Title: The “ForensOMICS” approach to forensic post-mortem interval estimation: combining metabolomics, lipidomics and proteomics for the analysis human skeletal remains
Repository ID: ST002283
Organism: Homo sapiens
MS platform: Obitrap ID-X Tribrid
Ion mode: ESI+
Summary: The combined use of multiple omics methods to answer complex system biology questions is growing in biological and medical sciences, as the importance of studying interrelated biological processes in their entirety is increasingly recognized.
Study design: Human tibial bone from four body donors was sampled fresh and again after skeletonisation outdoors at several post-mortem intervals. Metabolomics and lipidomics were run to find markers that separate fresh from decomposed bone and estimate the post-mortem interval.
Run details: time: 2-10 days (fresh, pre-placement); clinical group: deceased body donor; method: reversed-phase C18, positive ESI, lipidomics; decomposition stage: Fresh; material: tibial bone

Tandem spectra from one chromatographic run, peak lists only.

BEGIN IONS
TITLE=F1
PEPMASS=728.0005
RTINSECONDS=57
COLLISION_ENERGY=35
681.3135 674
351.7718 608
323.1493 636
214.0856 584
89.0600 999
END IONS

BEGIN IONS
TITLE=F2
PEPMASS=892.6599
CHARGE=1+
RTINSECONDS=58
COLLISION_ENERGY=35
880.8218 954
657.2555 999
555.4126 877
482.6735 824
366.9688 948
362.3269 762
344.1457 994
334.1078 865
304.0912 805
278.1444 886
171.8075 742
169.8394 755
143.1290 741
133.0857 934
END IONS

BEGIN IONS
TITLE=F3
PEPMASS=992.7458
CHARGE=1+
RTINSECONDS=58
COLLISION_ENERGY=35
870.5615 999
736.3361 685
399.2560 664
307.3750 761
204.9112 615
199.9862 600
146.9306 567
133.0864 569
END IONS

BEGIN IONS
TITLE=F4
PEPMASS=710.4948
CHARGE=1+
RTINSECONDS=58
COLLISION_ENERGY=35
543.7105 418
423.1133 363
386.1636 335
229.7674 416
190.9427 353
180.9832 341
177.1127 639
133.0868 988
132.8331 352
89.0603 999
83.9931 329
END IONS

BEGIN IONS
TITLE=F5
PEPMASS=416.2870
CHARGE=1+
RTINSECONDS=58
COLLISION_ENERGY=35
371.2292 924
263.1560 711
221.7782 645
191.1830 639
133.0858 932
107.1086 579
98.0325 588
89.0596 999
79.9919 700
75.8921 675
67.0155 563
END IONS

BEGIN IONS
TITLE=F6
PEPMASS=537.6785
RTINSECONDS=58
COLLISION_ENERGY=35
513.6192 446
481.8024 468
331.2761 463
281.9025 448
279.2324 391
177.1118 505
133.0860 498
102.0468 368
89.0597 999
END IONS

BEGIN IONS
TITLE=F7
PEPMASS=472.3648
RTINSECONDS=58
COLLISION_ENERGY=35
472.3686 932
464.2770 834
456.4763 934
413.2885 795
378.9083 974
332.9055 879
262.2894 900
173.9880 872
121.8347 782
89.0595 999
END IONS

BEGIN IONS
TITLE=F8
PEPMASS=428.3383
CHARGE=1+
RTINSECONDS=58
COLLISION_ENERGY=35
359.1055 581
193.8974 631
174.8280 490
164.9208 619
103.0390 999
99.9412 470
82.9237 441
END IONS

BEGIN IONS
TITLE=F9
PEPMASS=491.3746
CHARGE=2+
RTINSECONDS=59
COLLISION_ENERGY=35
767.4628 235
693.9559 218
622.0247 215
493.3173 297
364.1791 244
356.8493 408
339.1686 220
288.9214 500
271.5977 221
220.9342 279
219.7766 209
173.4658 922
173.4562 999
133.0858 928
END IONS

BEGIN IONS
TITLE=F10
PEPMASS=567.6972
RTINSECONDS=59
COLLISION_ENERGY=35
360.8687 390
133.0858 633
94.0810 351
89.0595 999
83.8912 362
END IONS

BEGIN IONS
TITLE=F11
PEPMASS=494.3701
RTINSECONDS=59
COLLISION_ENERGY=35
394.6783 565
283.2643 871
164.9202 999
133.0859 685
129.9140 491
89.0598 954
END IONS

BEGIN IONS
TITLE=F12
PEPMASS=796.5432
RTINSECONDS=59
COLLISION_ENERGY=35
796.5487 999
693.1052 184
535.1185 205
461.0746 210
377.6577 201
376.4353 190
285.7703 172
254.0186 174
227.2012 424
202.7956 149
164.0955 164
138.1338 133
90.9139 104
END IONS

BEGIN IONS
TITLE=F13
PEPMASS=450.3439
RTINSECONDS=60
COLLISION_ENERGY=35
283.2634 804
244.0807 742
133.0862 876
85.1012 888
74.0964 999
71.0857 831
END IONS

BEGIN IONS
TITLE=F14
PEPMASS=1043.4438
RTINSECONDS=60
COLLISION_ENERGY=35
878.6523 804
766.4582 999
735.2079 846
718.7556 799
526.4402 868
469.0063 691
461.3113 732
361.0037 915
266.0730 698
210.8446 704
171.1322 643
136.8469 514
121.9040 507
101.1280 520
END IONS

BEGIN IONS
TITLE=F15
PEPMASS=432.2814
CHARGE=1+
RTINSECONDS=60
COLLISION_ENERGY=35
403.9207 619
388.9310 752
354.1921 643
349.3716 688
322.7335 717
319.8934 757
164.9207 807
149.1317 640
146.8982 806
133.0860 844
111.9034 700
89.0596 999
86.9895 768
END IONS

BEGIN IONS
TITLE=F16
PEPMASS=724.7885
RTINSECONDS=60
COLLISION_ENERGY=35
687.6171 484
643.0693 454
588.7623 449
568.8785 384
456.1491 428
450.5054 402
347.2187 390
314.2007 397
312.0459 380
177.1133 577
146.8731 404
133.0865 690
89.0602 999
87.0445 448
END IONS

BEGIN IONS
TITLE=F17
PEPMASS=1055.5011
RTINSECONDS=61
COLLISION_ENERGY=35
1050.9584 999
599.2825 874
569.8574 894
558.8598 920
526.9154 923
468.8234 954
433.8142 794
377.1820 775
350.9110 806
304.7127 730
273.3353 906
270.8748 875
270.8576 781
251.0169 706
END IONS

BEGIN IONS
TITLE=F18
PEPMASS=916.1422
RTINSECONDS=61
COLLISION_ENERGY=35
905.7908 881
548.4878 977
500.2458 771
443.0486 873
411.9061 999
400.9125 816
390.2205 790
358.1159 926
319.3387 881
199.0155 762
145.1009 608
141.9462 644
111.1192 576
109.8487 484
END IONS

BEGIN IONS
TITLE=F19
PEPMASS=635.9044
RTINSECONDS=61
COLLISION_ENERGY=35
565.3784 999
511.4428 848
510.9493 639
469.3796 696
249.3094 702
203.7724 656
141.8495 728
104.9128 682
89.0597 997
88.1048 794
END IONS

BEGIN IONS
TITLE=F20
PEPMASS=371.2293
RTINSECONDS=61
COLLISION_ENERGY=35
230.8638 473
218.1881 526
157.0171 605
152.9199 475
147.0650 999
133.0855 606
129.0543 501
112.1315 467
98.9451 505
91.9370 462
END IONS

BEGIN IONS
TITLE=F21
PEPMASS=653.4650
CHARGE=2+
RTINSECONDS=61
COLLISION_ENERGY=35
1147.7765 222
732.2215 235
426.3514 209
409.4424 206
338.4539 230
271.5798 213
266.5002 213
173.4643 999
173.4550 449
147.3784 267
147.3689 301
147.3597 642
147.3497 292
147.3389 227
END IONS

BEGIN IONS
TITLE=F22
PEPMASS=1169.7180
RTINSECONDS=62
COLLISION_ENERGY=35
955.3703 999
490.4457 684
364.9435 765
288.7967 665
276.2729 676
273.1860 647
244.0543 705
158.1505 543
133.0858 695
END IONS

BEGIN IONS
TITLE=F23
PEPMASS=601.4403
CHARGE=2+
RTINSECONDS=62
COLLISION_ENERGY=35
1182.7909 94
797.3531 95
629.0515 102
542.9458 110
484.5063 97
229.4696 82
177.1124 211
176.4802 78
173.4677 204
173.4582 999
168.2536 73
150.7115 85
142.4860 65
133.0858 301
END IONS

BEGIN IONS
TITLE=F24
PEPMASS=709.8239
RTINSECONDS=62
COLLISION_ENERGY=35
664.4612 653
552.3367 354
496.2713 344
245.2119 290
234.7500 266
151.0809 279
133.0867 806
125.9461 323
112.9765 278
93.0771 273
89.0604 999
87.0443 375
END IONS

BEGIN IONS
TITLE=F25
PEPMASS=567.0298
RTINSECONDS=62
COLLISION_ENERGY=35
317.0176 484
303.7042 471
294.8785 599
292.2212 449
291.8120 550
268.7184 526
237.9023 499
164.9205 824
119.0517 572
89.0598 999
END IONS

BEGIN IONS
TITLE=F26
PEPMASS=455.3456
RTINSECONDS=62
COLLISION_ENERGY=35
449.9683 463
369.2868 364
307.2609 383
295.0824 406
278.2330 420
199.2403 414
136.9028 387
133.0857 536
117.8608 406
89.0597 999
END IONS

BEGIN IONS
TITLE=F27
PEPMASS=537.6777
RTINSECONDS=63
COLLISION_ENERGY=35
453.5497 568
377.8994 582
372.1362 743
253.1051 539
225.2693 565
218.9693 646
178.1531 781
133.8503 559
133.0859 948
89.0597 999
END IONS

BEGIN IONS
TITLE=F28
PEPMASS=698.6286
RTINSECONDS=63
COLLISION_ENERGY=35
576.9670 937
558.8031 979
542.0569 963
418.2124 905
408.1588 896
170.0556 838
148.0053 999
END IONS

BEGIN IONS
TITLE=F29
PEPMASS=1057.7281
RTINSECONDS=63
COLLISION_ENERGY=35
1057.7136 999
929.4329 370
619.3016 357
544.0135 425
541.4396 370
263.7536 358
END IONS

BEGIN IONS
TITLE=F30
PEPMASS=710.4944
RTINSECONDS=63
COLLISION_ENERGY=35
533.5667 295
189.8671 296
166.1931 304
133.0868 803
89.0603 999
END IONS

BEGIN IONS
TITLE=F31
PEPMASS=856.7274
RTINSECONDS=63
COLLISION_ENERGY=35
840.0072 999
717.9276 819
552.6485 953
362.0422 872
352.7043 840
286.2402 789
167.0153 781
156.0171 758
144.0186 628
138.1147 746
END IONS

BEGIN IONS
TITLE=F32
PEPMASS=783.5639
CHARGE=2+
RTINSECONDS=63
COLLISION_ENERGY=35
1522.0520 154
1365.4596 138
1288.5057 133
1168.0354 148
1042.9662 140
1005.7330 159
798.9744 289
743.9869 139
742.3678 137
661.5017 151
445.7493 137
173.4661 804
173.4565 999
133.0854 131
END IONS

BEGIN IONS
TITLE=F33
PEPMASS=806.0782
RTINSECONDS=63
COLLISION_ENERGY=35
455.2405 532
443.8961 499
170.9102 389
149.8174 480
143.9470 429
133.0860 999
89.0598 382
87.0441 300
END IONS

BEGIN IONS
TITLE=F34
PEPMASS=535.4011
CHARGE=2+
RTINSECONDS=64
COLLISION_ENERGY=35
834.0365 287
710.5963 303
465.7079 247
447.0698 242
314.0049 280
177.1120 245
173.4650 999
173.4555 723
147.3844 319
147.3761 320
147.3649 431
147.3551 676
147.3452 367
133.0858 622
END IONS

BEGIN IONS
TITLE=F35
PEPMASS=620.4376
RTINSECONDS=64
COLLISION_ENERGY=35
620.4411 999
611.2870 94
603.4110 238
491.2867 135
485.2387 96
461.5238 96
315.9985 91
277.2161 168
271.1104 89
147.0803 108
133.0860 247
130.8604 87
101.1067 102
89.0596 200
END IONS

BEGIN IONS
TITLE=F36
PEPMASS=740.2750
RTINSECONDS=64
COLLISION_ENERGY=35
555.6569 797
475.5250 630
459.6623 627
454.3143 737
429.6796 734
252.9167 660
237.2654 694
217.9861 640
212.0360 583
211.0680 611
133.0859 999
111.9603 420
100.9636 377
89.0596 802
END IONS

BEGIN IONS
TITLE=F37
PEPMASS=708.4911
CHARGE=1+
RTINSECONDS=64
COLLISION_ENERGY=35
708.5003 999
663.4572 567
607.3948 450
551.3333 607
495.2710 948
439.2050 383
383.1434 391
315.2369 187
308.7845 191
290.3632 181
277.2182 236
164.1490 182
133.0869 210
89.0600 307
END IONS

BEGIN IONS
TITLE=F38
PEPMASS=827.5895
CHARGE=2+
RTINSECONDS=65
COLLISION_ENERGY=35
1529.7659 84
361.9907 61
348.6682 69
297.0659 66
280.4191 65
277.2162 70
253.3774 60
235.9181 78
217.4411 63
178.8045 59
173.4626 999
161.2708 62
143.7316 52
END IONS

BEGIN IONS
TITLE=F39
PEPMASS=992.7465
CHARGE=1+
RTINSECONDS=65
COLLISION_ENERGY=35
547.9985 854
455.2031 847
361.0400 999
267.1814 710
230.8453 734
210.8148 726
136.1670 620
112.0563 547
98.1053 425
98.0857 411
END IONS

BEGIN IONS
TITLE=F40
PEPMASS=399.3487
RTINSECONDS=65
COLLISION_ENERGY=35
320.1616 615
318.8456 999
300.8357 878
283.0237 687
240.2615 603
236.7325 734
193.8331 670
192.2078 680
192.1977 644
179.9097 633
155.0091 535
80.1064 612
END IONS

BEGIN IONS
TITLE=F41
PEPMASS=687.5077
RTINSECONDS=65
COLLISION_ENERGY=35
582.3008 402
574.9589 376
498.6731 435
406.7865 379
306.0478 381
253.7817 405
177.1121 499
174.8191 335
141.1191 311
133.0857 407
131.0551 348
123.9963 364
116.1400 352
89.0597 999
END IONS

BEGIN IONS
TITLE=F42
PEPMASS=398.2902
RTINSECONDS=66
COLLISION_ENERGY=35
314.5831 120
196.3310 132
173.4669 269
173.4578 999
158.8047 122
152.6827 118
120.6572 111
63.0601 134
END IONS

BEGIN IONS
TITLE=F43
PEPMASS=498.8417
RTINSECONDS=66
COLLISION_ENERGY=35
496.0674 438
362.8660 671
294.8784 896
211.2374 441
164.9206 878
133.0857 813
90.9768 389
89.0597 999
END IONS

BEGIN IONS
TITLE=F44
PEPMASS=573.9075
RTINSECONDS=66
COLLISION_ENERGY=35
354.7153 679
341.9724 667
271.1400 716
177.1118 587
139.9424 609
123.1029 600
89.0598 999
84.9064 652
END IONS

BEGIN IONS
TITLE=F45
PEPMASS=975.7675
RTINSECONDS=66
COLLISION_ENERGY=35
940.4406 793
871.7636 999
723.4024 806
435.7127 745
386.3969 761
324.1624 884
282.8783 833
193.7953 751
168.9458 623
161.1514 661
116.9851 512
104.8763 461
END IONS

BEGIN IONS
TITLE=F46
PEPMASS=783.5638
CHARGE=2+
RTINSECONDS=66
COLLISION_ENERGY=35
1501.2705 81
1381.6827 81
1145.3146 72
651.6927 61
509.0767 78
466.0806 71
410.9853 65
308.3102 61
233.1096 55
173.4590 999
171.0172 63
161.6444 49
154.9649 70
137.1160 49
END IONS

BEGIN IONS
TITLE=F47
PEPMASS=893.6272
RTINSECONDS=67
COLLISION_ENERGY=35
887.8137 999
389.4038 966
178.7889 775
170.1500 861
132.9603 665
125.0903 773
END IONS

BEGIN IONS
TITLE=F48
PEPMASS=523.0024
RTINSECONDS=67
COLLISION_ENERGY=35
405.6741 745
404.3564 725
362.6679 690
341.1072 707
239.1330 913
235.9969 788
102.9010 667
89.0597 999
END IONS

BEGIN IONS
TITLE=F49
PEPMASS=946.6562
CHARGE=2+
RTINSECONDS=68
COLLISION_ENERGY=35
885.0929 74
780.6987 67
602.3425 74
528.3265 63
524.8116 77
466.9590 67
460.9005 74
443.6349 73
348.3977 62
299.9433 65
232.2582 61
220.8337 62
185.0171 58
173.4591 999
END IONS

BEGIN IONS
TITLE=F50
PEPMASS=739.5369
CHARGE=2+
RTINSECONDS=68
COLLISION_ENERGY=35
1435.0096 117
1207.9741 98
986.8815 95
567.2151 88
444.1021 86
404.6106 85
185.0662 73
177.4524 79
173.4618 999
154.8227 78
154.7227 59
145.5013 74
135.1626 60
132.9218 63
END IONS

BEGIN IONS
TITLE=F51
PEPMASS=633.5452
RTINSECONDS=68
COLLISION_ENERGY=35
380.6045 94
317.8797 82
259.7017 80
253.4168 93
186.5531 73
173.4636 999
173.4542 281
157.4518 78
86.2354 101
END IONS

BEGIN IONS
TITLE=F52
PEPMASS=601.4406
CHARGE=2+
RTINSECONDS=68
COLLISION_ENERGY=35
982.9381 109
656.7070 114
434.7618 94
416.2580 111
308.8987 82
192.6967 79
177.1119 139
173.4618 999
168.3851 78
142.9995 80
133.0858 383
126.7521 64
121.8638 60
116.8957 68
END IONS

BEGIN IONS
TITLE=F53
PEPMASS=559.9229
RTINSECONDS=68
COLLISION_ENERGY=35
553.1653 953
498.1975 999
286.0375 823
166.0365 923
75.0368 830
END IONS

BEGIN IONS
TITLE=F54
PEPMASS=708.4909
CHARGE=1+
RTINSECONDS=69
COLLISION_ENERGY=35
708.5013 999
663.4604 531
614.2751 325
607.3965 399
551.3348 249
495.2706 604
477.5284 150
442.1526 185
383.1436 326
277.2175 251
227.2020 264
144.0918 165
133.0865 254
89.0601 208
END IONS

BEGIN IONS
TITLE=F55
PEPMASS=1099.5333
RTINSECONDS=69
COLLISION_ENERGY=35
564.2649 785
537.0161 999
458.7180 889
327.0201 927
296.6994 729
251.2693 795
221.9777 757
202.9922 719
120.0372 631
END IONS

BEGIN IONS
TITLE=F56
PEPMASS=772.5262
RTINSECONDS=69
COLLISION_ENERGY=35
768.4462 498
755.5895 698
709.5052 526
572.0343 551
539.3812 516
489.3731 564
269.0757 389
252.8287 405
169.1663 330
148.9204 311
133.0857 870
89.0596 999
END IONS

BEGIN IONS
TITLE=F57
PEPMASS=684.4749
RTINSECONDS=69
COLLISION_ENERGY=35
526.9776 385
474.5352 407
280.2154 375
230.0400 417
133.0857 889
89.0597 999
END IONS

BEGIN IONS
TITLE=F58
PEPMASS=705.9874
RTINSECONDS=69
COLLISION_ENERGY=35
196.0673 426
133.0867 460
119.8554 404
89.0602 999
86.0916 364
END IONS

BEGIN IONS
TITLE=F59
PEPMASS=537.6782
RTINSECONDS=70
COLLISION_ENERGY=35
508.9646 412
280.1797 381
91.8797 444
89.0597 999
81.0696 368
END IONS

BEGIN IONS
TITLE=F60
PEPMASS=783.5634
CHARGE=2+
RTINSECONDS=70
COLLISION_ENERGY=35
1522.0612 103
789.6375 72
639.4698 79
470.0262 82
459.9153 71
419.1467 75
401.6509 76
292.7470 68
259.9766 75
246.6391 72
246.4410 67
200.0476 71
173.4598 999
158.9028 70
END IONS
